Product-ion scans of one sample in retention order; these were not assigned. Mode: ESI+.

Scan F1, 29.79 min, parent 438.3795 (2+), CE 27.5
62.9825=2%|66.2315=16%|80.9485=9%|89.0603=71%|
90.9773=4%|97.0064=5%|98.9195=3%|107.0706=6%|
107.9672=6%|121.1226=2%|128.9537=2%|133.0862=96%|
149.1174=11%|151.0968=10%|158.9643=3%|177.1125=14%|
183.1745=2%|195.1232=8%|198.9564=3%|216.9229=5%|
227.2009=4%|239.1493=100%|258.9279=2%|294.8303=2%|
348.8619=2%|381.1985=2%|669.9339=2%|827.0660=2%

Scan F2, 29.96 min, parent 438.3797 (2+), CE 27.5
62.9826=3%|66.4093=4%|66.4113=11%|71.0863=2%|
80.9487=9%|89.0604=73%|90.9774=5%|97.0055=2%|
97.0082=3%|102.1285=2%|107.0708=6%|107.9674=5%|
130.0864=2%|133.0862=100%|149.1174=12%|151.0969=7%|
158.9644=4%|165.1267=2%|177.1125=17%|195.1230=10%|
216.9231=6%|227.2008=3%|239.1493=100%|243.9421=2%|
268.4983=2%|342.6207=2%|404.7141=2%|648.3211=2%

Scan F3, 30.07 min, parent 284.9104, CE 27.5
62.9826=33%|63.0004=77%|80.9486=72%|81.0109=18%|
90.9773=36%|97.0076=2%|98.9847=51%|99.0214=2%|
123.0420=3%|123.0575=3%|125.0002=61%|130.9696=3%|
148.9356=3%|149.0190=3%|158.9643=3%|159.0420=12%|
160.9768=100%|185.0577=11%|186.9924=11%|189.1642=2%|
197.0789=2%|211.0947=2%|216.9228=3%|217.0820=2%|
221.0344=18%|222.9692=85%|268.1286=2%|283.0262=6%

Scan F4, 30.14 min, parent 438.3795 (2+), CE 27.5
62.9826=3%|66.0710=18%|71.0863=3%|80.9486=10%|
89.0604=74%|90.9772=6%|97.0059=4%|97.0087=3%|
102.1282=2%|107.0706=5%|107.9673=6%|128.9536=2%|
133.0862=100%|149.1177=11%|151.0969=10%|158.9644=7%|
177.1126=17%|183.1751=2%|195.1230=6%|198.9571=2%|
216.9228=9%|226.9517=3%|227.2008=4%|239.1493=100%|
243.9431=2%|399.2083=2%|484.1318=2%|759.0677=2%

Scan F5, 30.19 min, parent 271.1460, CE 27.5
57.0708=36%|59.0501=1%|71.0863=2%|83.0863=2%|
91.0549=1%|95.0498=3%|95.0862=3%|97.0074=6%|
97.0654=2%|99.0811=2%|109.1015=5%|111.0810=2%|
113.0604=3%|121.1017=2%|123.0421=3%|123.0809=2%|
135.0033=12%|141.0914=3%|147.1171=4%|159.0209=100%|
171.0636=2%|176.9077=5%|177.0316=2%|197.0791=4%|
211.0951=2%|215.0835=23%|219.0786=27%|254.1129=7%

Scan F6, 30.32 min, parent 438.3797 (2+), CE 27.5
62.9826=4%|66.2301=11%|66.2321=7%|80.9486=9%|
87.0447=3%|89.0604=69%|90.9773=10%|97.0070=6%|
98.9194=2%|102.1284=2%|107.0707=4%|107.9674=7%|
121.1228=2%|133.0863=97%|149.1174=11%|151.0968=9%|
158.9646=5%|177.1125=19%|195.1230=9%|216.9233=12%|
226.9522=4%|227.2010=4%|239.1493=100%|243.9421=3%|
296.3437=2%|386.2771=2%|556.3467=2%|862.4441=2%

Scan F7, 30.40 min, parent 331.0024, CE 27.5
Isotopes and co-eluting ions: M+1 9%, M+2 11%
66.0075=2%|66.0095=2%|80.9486=12%|90.9773=2%|
97.0069=1%|98.9847=100%|100.9889=3%|116.9952=2%|
159.0207=2%|159.0420=27%|164.9229=1%|174.9926=6%|
176.9895=12%|178.9023=7%|215.0835=2%|222.8820=1%|
235.0501=1%|237.0468=3%

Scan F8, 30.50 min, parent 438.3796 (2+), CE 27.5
62.9826=3%|80.9487=8%|89.0204=2%|89.0604=68%|
90.9773=6%|97.0073=11%|98.9196=2%|107.0162=2%|
107.0709=6%|107.9674=5%|118.8996=1%|133.0862=94%|
141.1729=2%|148.1417=1%|149.1175=7%|151.0967=10%|
162.6840=2%|177.1125=20%|183.1746=2%|195.1234=6%|
216.9228=5%|221.1385=2%|227.2010=3%|229.3695=3%|
239.1493=100%|276.5386=2%|320.2839=2%|865.6882=2%

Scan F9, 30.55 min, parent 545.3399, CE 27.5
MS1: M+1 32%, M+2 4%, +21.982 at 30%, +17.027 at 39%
57.0707=3%|90.9773=17%|97.0068=11%|158.9643=13%|
178.9023=5%|204.9543=4%|226.9519=7%|227.0473=3%|
229.9302=3%|232.9106=16%|251.0469=6%|300.8987=5%|
307.1098=35%|312.8242=2%|359.1412=2%|363.1723=100%|
367.1677=5%|367.8897=2%|386.9429=2%|390.7681=2%|
414.0806=2%|419.2352=24%|423.2300=24%|424.2310=2%|
433.2152=8%|479.2929=9%|489.2774=8%|533.3480=2%

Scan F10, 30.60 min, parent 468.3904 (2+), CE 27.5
65.8456=15%|65.8476=21%|71.0864=3%|80.9485=21%|
82.9456=12%|89.0603=68%|90.9773=11%|97.0076=11%|
107.0709=4%|128.9539=14%|133.0862=100%|149.1174=12%|
151.0966=3%|156.6475=3%|158.9643=6%|177.1125=35%|
178.9019=5%|188.9281=4%|195.1229=9%|206.8943=7%|
216.9233=25%|226.9519=5%|239.1495=12%|264.9288=3%|
283.1754=70%|781.9630=3%|839.4824=3%|906.6422=3%

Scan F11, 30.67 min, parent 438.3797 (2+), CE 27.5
62.9826=3%|66.2305=9%|66.2326=6%|71.0863=2%|
80.9486=10%|89.0604=72%|90.9773=9%|97.0067=4%|
102.1283=3%|107.0708=5%|107.9674=6%|121.1227=3%|
133.0863=100%|149.1177=13%|151.0970=9%|158.9645=5%|
168.0339=2%|175.9544=2%|177.1124=16%|195.1233=9%|
198.9577=2%|216.9229=10%|227.2013=4%|239.1494=99%|
426.2040=2%|585.7379=2%|720.2621=2%|725.5809=2%

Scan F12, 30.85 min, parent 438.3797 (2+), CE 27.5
62.9825=3%|66.5774=4%|66.5793=9%|71.0863=2%|
80.9486=9%|85.1018=2%|89.0604=67%|90.9774=9%|
97.0079=4%|98.9195=2%|102.1284=3%|106.7417=2%|
107.0708=8%|107.9674=5%|133.0863=95%|149.1176=9%|
151.0969=10%|158.9646=6%|177.1126=20%|195.1148=2%|
195.1228=10%|216.9230=9%|226.9520=4%|227.2015=2%|
239.1494=100%|243.9431=2%|418.5650=2%|819.3809=2%

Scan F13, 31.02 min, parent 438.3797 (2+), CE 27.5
66.5774=4%|66.5793=9%|80.9486=9%|85.1020=2%|
88.1126=2%|89.0604=69%|90.9773=5%|97.0059=3%|
97.0085=3%|98.9196=2%|107.0708=7%|107.9674=5%|
126.0924=2%|133.0862=93%|149.1175=11%|151.0969=15%|
158.9644=4%|177.1124=17%|178.9030=2%|183.1746=3%|
195.1232=9%|198.9566=2%|216.9232=8%|227.2011=3%|
234.8948=2%|239.1494=100%|278.8242=2%|810.2859=2%

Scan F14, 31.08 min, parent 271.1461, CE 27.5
57.0708=30%|62.9826=2%|71.0499=2%|71.0862=2%|
81.0706=2%|95.0499=3%|95.0861=4%|97.0065=3%|
97.0653=2%|99.0812=2%|101.0603=2%|109.1017=4%|
113.0602=2%|123.0422=4%|123.0809=3%|123.1171=2%|
125.0212=2%|135.0032=14%|147.1169=4%|149.1331=2%|
159.0209=100%|176.9079=3%|181.0858=2%|197.0793=5%|
203.0663=3%|215.0836=20%|219.0786=28%|254.1131=6%

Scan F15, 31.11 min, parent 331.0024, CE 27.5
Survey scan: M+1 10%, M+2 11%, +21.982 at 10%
80.9486=11%|90.9772=2%|97.0078=2%|98.9847=100%|
100.9890=3%|116.9952=3%|141.0313=1%|159.0211=1%|
159.0420=27%|164.9230=2%|174.9924=7%|176.9895=13%|
178.9021=6%|215.0838=2%|222.8817=1%|235.0499=1%|
237.0469=3%|252.9974=1%

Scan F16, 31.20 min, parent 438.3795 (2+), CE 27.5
62.9826=2%|66.2306=18%|80.9486=10%|82.9456=2%|
89.0604=79%|90.9773=8%|97.0062=3%|97.0089=3%|
102.1284=3%|105.9482=2%|107.0707=6%|107.9674=8%|
121.1226=2%|133.0863=100%|149.1179=9%|151.0968=12%|
158.9643=4%|175.9549=3%|177.1124=21%|183.1747=3%|
195.1239=8%|216.9229=9%|226.9520=3%|227.2004=2%|
239.1493=92%|422.7104=2%|459.4711=2%|506.4892=2%

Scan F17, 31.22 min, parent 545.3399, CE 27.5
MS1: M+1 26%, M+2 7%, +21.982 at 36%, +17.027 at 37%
51.9206=2%|57.0707=4%|80.9487=2%|82.9456=1%|
90.9772=18%|97.0083=5%|158.9642=12%|178.9023=7%|
204.9545=3%|214.9001=2%|226.9519=6%|232.9104=14%|
251.0471=6%|272.9417=5%|300.8979=8%|307.1098=23%|
363.1722=100%|367.1673=5%|377.1511=2%|394.1786=2%|
415.2036=2%|419.2349=18%|423.2303=27%|424.8313=1%|
433.2143=7%|475.2995=2%|479.2929=8%|489.2761=6%

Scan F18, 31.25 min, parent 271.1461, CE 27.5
57.0708=31%|69.0707=2%|71.0500=2%|71.0864=2%|
81.0706=2%|95.0498=2%|95.0862=4%|97.0067=5%|
97.1018=2%|99.0811=2%|109.1019=4%|111.0809=2%|
113.0601=3%|117.0914=2%|121.1015=2%|123.0421=3%|
135.0033=17%|137.0965=2%|147.1173=4%|149.1327=3%|
159.0209=100%|171.0632=2%|176.9077=3%|181.0857=2%|
197.0791=5%|215.0836=24%|219.0786=24%|254.1126=6%

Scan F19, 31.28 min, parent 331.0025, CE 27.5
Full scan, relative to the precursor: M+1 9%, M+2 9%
80.9486=11%|90.9772=1%|97.0060=1%|98.9847=100%|
100.9889=3%|116.9951=2%|141.0315=1%|159.0209=2%|
159.0420=26%|164.9232=1%|174.9925=6%|176.9895=13%|
178.9023=8%|215.0837=3%|222.8817=2%|235.0502=2%|
237.0474=3%|252.9977=1%

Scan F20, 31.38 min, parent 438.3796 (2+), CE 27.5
62.9827=3%|69.0707=2%|80.9486=10%|89.0604=70%|
90.9773=8%|97.0071=12%|105.8011=2%|107.0708=3%|
107.9673=5%|114.5365=2%|121.1228=3%|128.9540=2%|
129.2011=2%|130.0868=2%|133.0863=93%|149.1175=7%|
151.0967=9%|158.9646=5%|177.1125=20%|195.1232=6%|
203.7204=2%|216.9232=6%|226.9520=3%|227.2007=3%|
239.1494=100%|243.9429=2%|666.1159=2%|868.7668=2%

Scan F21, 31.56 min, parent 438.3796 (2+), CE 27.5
66.2304=15%|71.0864=3%|80.9486=8%|89.0604=76%|
90.9773=7%|93.8903=2%|97.0060=3%|97.0087=3%|
98.9196=2%|102.1285=3%|107.0708=5%|107.9674=4%|
122.3337=2%|130.0866=2%|133.0862=92%|137.9311=2%|
149.1175=10%|151.0968=9%|158.9644=8%|177.1125=24%|
183.1748=2%|195.1231=10%|216.9229=11%|226.9521=2%|
227.2005=5%|239.1493=100%|296.0003=2%|628.6859=2%

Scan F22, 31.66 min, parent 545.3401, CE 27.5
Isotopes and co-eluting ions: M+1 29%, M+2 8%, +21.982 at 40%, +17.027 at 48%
57.0706=3%|90.9773=16%|97.0084=4%|158.9644=16%|
164.9230=2%|178.9022=7%|182.9504=1%|204.9541=4%|
209.2177=2%|226.9519=6%|227.0482=2%|232.9104=14%|
251.0470=6%|272.9420=2%|300.8981=6%|307.1097=35%|
317.2581=1%|349.1865=1%|363.1724=100%|367.1678=7%|
382.8120=2%|415.2034=3%|419.2352=16%|423.2303=27%|
433.2161=10%|479.2919=9%|489.2794=7%|516.9536=2%

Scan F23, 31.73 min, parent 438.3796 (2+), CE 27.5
62.9826=3%|66.2298=2%|66.2316=15%|72.4812=2%|
80.9486=7%|89.0603=74%|90.9772=8%|97.0070=6%|
98.9198=2%|101.0605=2%|102.1283=5%|107.0710=5%|
107.9674=6%|133.0862=100%|149.1174=9%|151.0967=12%|
158.9643=3%|177.1125=19%|195.1230=10%|200.9481=2%|
216.9227=7%|226.9515=4%|227.2006=2%|239.1493=93%|
242.9254=2%|333.1938=2%|359.1638=2%|486.6702=2%

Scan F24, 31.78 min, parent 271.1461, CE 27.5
57.0708=35%|69.0707=2%|81.0706=2%|83.0862=3%|
95.0498=3%|95.0862=3%|97.0083=3%|97.0654=2%|
99.0812=3%|101.0603=2%|109.1017=4%|111.0809=2%|
113.0602=3%|119.0859=2%|123.0420=2%|123.0808=2%|
135.0032=20%|147.0807=2%|147.1172=4%|153.0914=2%|
159.0208=100%|176.9079=4%|177.0315=2%|197.0794=6%|
213.0116=2%|215.0835=23%|219.0784=34%|254.1124=6%

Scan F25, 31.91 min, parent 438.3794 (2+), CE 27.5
62.9826=3%|63.2353=2%|66.2301=3%|66.2319=14%|
71.0863=3%|80.9486=11%|85.1017=3%|87.0446=3%|
89.0604=78%|90.9773=7%|97.0062=4%|98.9194=3%|
102.1282=3%|107.0707=6%|107.9672=6%|133.0862=93%|
149.1176=13%|151.0968=8%|158.9645=3%|177.1124=18%|
183.1748=4%|195.1230=8%|216.9228=8%|226.9520=2%|
227.2011=6%|234.8966=2%|239.1493=100%|243.9418=3%

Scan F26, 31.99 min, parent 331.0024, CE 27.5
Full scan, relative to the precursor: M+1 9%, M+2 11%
80.9486=12%|90.9773=1%|97.0066=2%|98.9848=100%|
100.9890=2%|116.9952=3%|159.0209=1%|159.0420=25%|
164.9232=2%|174.9926=7%|176.9896=14%|178.9023=6%|
215.0836=2%|216.0873=1%|235.0505=2%|237.0472=3%|
252.9983=1%

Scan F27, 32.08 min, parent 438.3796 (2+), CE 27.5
62.9826=2%|66.2310=14%|71.0863=3%|80.9485=10%|
89.0604=64%|90.9773=6%|97.0052=3%|97.0084=4%|
102.1283=3%|107.0708=7%|107.9673=6%|133.0862=100%|
148.9354=2%|149.1177=9%|151.0968=10%|158.9645=4%|
177.1124=16%|183.1751=2%|195.1232=7%|209.8107=2%|
216.9231=11%|226.9520=5%|227.2009=2%|239.1493=89%|
274.8260=2%|292.7827=2%|710.4937=2%|803.4564=2%

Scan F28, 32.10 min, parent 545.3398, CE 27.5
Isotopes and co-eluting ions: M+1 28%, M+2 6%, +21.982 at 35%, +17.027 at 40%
57.0707=4%|60.9671=2%|88.0856=2%|90.0942=1%|
90.9773=19%|97.0066=5%|158.9644=19%|164.9228=2%|
178.9025=9%|185.1494=2%|202.8769=2%|204.9544=4%|
208.8898=2%|226.9518=6%|232.9103=18%|248.3000=2%|
251.0470=5%|272.9433=2%|300.8985=6%|307.1099=39%|
342.1993=2%|363.1725=100%|367.1673=6%|419.2352=17%|
423.2300=28%|433.2148=10%|479.2931=7%|489.2767=5%

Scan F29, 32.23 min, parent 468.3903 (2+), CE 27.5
66.4095=9%|66.4117=15%|66.4159=4%|80.9486=19%|
82.9455=12%|89.0604=78%|90.9773=18%|97.0061=4%|
97.0088=4%|102.1283=5%|107.0706=4%|123.9722=3%|
128.9539=14%|133.0863=100%|149.1178=12%|158.9646=5%|
177.1125=41%|178.9020=6%|188.9283=5%|195.1233=8%|
206.8943=7%|216.9229=21%|218.9206=4%|226.9515=4%|
232.9105=8%|239.1492=11%|264.9287=4%|283.1756=71%

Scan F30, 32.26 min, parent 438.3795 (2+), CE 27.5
62.9826=4%|80.9486=9%|85.1020=3%|89.0604=69%|
90.9772=10%|97.0053=4%|97.0086=8%|101.3567=2%|
102.1283=2%|107.0709=3%|107.9675=9%|122.3111=2%|
133.0862=99%|149.1176=10%|151.0968=12%|158.9645=8%|
177.1124=18%|183.1751=3%|195.1233=9%|216.9228=8%|
226.9517=3%|227.2011=2%|229.3764=3%|239.1493=100%|
243.9430=2%|443.0343=2%|514.3818=2%|790.2935=2%

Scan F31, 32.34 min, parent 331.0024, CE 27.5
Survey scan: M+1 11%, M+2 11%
80.9486=9%|90.9773=1%|97.0083=1%|98.9848=100%|
100.9890=2%|116.9952=2%|140.0110=1%|159.0208=2%|
159.0420=25%|164.9231=1%|174.9924=6%|176.9896=12%|
178.9022=6%|215.0837=2%|222.8818=1%|235.0503=1%|
237.0470=2%|275.1411=1%

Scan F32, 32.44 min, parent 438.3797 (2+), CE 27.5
62.9825=4%|66.2299=6%|66.2318=12%|69.5227=2%|
71.0863=4%|80.9485=13%|85.1018=3%|89.0604=75%|
90.9773=11%|97.0062=3%|98.9192=2%|107.0708=5%|
107.9674=6%|133.0862=98%|149.1176=12%|151.0968=12%|
158.9642=7%|177.1125=18%|183.1740=3%|195.1231=9%|
216.9234=9%|221.6103=2%|226.9514=3%|227.2010=5%|
239.1494=100%|243.9416=3%|396.8857=2%|669.5859=2%

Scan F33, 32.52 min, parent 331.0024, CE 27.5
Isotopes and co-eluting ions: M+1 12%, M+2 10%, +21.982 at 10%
80.9485=11%|90.9772=2%|97.0071=1%|98.9847=100%|
100.9889=3%|116.9951=3%|140.0112=1%|141.0314=1%|
159.0209=1%|159.0420=24%|174.9924=5%|176.9896=11%|
178.9022=6%|215.0835=2%|216.0869=1%|222.8815=1%|
237.0474=3%

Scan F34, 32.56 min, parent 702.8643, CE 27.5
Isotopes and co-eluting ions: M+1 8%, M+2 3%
89.0603=3%|90.9772=14%|97.0068=3%|133.0862=2%|
158.9643=22%|226.9518=100%|294.9390=3%|362.9270=7%|
430.9149=1%

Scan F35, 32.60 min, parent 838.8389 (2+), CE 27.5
158.9643=12%|226.9518=100%|294.9394=11%|362.9268=49%|
430.9146=29%|498.9021=5%|566.8895=3%|634.8779=1%

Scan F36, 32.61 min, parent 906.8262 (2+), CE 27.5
158.9643=12%|226.9518=100%|294.9394=11%|362.9269=56%|
430.9147=39%|498.9023=6%|566.8895=4%|634.8771=2%|
702.8644=2%

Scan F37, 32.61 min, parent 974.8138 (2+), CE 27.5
158.9643=13%|226.9518=100%|294.9394=13%|362.9268=71%|
430.9146=61%|498.9022=13%|566.8897=8%|634.8771=5%|
702.8643=5%|770.8519=3%|838.8393=1%

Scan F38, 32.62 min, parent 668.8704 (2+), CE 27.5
97.0077=2%|158.9643=31%|226.9518=100%|227.9554=1%|
294.9395=6%|362.9266=31%|430.9146=18%|498.9028=3%|
566.8884=1%

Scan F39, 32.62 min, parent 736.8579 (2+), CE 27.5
158.9643=29%|226.9518=100%|227.9553=2%|294.9393=7%|
362.9266=36%|363.9303=1%|430.9146=31%|431.9174=2%|
498.9021=7%|566.8895=3%|634.8771=1%

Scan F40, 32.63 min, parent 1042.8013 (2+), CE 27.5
158.9643=13%|226.9518=100%|294.9394=13%|362.9268=79%|
430.9146=85%|498.9023=20%|566.8898=14%|634.8771=8%|
702.8643=8%|770.8519=5%|838.8400=2%|906.8291=2%

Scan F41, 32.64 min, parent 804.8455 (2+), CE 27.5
158.9644=30%|226.9518=100%|227.9553=2%|294.9394=8%|
362.9268=41%|363.9296=1%|430.9147=42%|431.9183=1%|
498.9023=12%|566.8896=8%|634.8771=5%|702.8643=2%

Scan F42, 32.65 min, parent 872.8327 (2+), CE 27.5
158.9643=30%|226.9518=100%|227.9551=2%|294.9392=8%|
362.9267=45%|363.9297=2%|430.9146=52%|431.9179=2%|
498.9022=17%|566.8895=14%|634.8773=8%|702.8647=7%|
770.8500=2%

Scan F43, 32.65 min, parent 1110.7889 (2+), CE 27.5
158.9643=14%|226.9517=86%|294.9393=12%|362.9267=83%|
430.9146=100%|498.9022=28%|566.8896=21%|634.8771=11%|
702.8641=11%|770.8517=7%|838.8389=5%|906.8252=3%|
974.8137=1%

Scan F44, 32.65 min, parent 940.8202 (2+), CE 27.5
158.9643=31%|226.9518=100%|227.9549=2%|294.9391=7%|
362.9267=46%|363.9298=1%|430.9146=60%|431.9189=2%|
498.9022=21%|566.8896=23%|567.8941=1%|634.8774=15%|
702.8644=13%|770.8522=7%|838.8383=2%

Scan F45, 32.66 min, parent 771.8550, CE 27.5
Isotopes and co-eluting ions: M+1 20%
90.9772=21%|91.9806=1%|97.0080=5%|158.9644=23%|
159.9679=4%|226.9518=100%|227.9552=28%|228.9561=2%|
294.9390=4%|295.9420=2%|362.9269=12%|363.9304=6%|
430.9156=5%|431.9197=1%

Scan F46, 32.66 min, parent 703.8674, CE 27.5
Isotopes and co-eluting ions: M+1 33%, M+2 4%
89.0603=1%|90.9772=21%|91.9806=1%|97.0067=9%|
158.9643=28%|159.9679=4%|226.9518=100%|227.9553=37%|
228.7651=2%|228.9557=1%|294.9398=3%|295.9429=2%|
362.9267=7%|363.9301=5%|430.9137=2%|431.9170=1%

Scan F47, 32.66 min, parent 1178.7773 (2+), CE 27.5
226.9517=74%|294.9393=9%|362.9267=69%|430.9146=100%|
498.9022=33%|566.8897=27%|634.8772=14%|702.8640=13%|
770.8524=9%|838.8391=6%|906.8267=6%|974.8134=2%|
1042.8016=2%|1110.7870=1%

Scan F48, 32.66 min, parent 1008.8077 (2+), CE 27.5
145.0495=1%|158.9643=29%|226.9517=100%|227.9551=2%|
294.9394=7%|362.9267=43%|363.9301=2%|430.9145=60%|
430.9448=1%|431.9171=3%|498.9021=23%|566.8896=28%|
567.8942=2%|634.8770=22%|635.8831=1%|702.8643=23%|
703.8668=1%|770.8521=12%|838.8389=7%|906.8261=4%

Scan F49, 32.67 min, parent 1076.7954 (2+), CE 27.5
158.9643=32%|226.9518=100%|227.9549=1%|294.9391=6%|
362.9265=43%|430.8845=2%|430.9145=56%|431.9175=2%|
498.9017=25%|566.8896=28%|634.8769=22%|635.8811=2%|
674.2714=1%|702.8644=26%|770.8513=20%|771.8569=2%|
838.8400=14%|843.4053=1%|906.8262=7%|974.8146=3%|
1434.7083=1%|1629.8540=1%

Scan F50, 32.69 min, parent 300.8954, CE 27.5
65.9442=3%|164.9208=100%|232.9082=10%

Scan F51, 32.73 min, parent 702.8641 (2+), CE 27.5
158.9643=12%|226.9518=100%|294.9393=5%|362.9267=17%|
430.9146=5%

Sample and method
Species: Homo sapiens
Instrument: Thermo Q Exactive Orbitrap
Run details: method: hexane phase; reversed phase C18; positive mode; extract: hexane phase; material: Adipocyte spheroids; treatment: adipogenic differentiation cocktail; strain: TERT-hWA; time: day 6
Title: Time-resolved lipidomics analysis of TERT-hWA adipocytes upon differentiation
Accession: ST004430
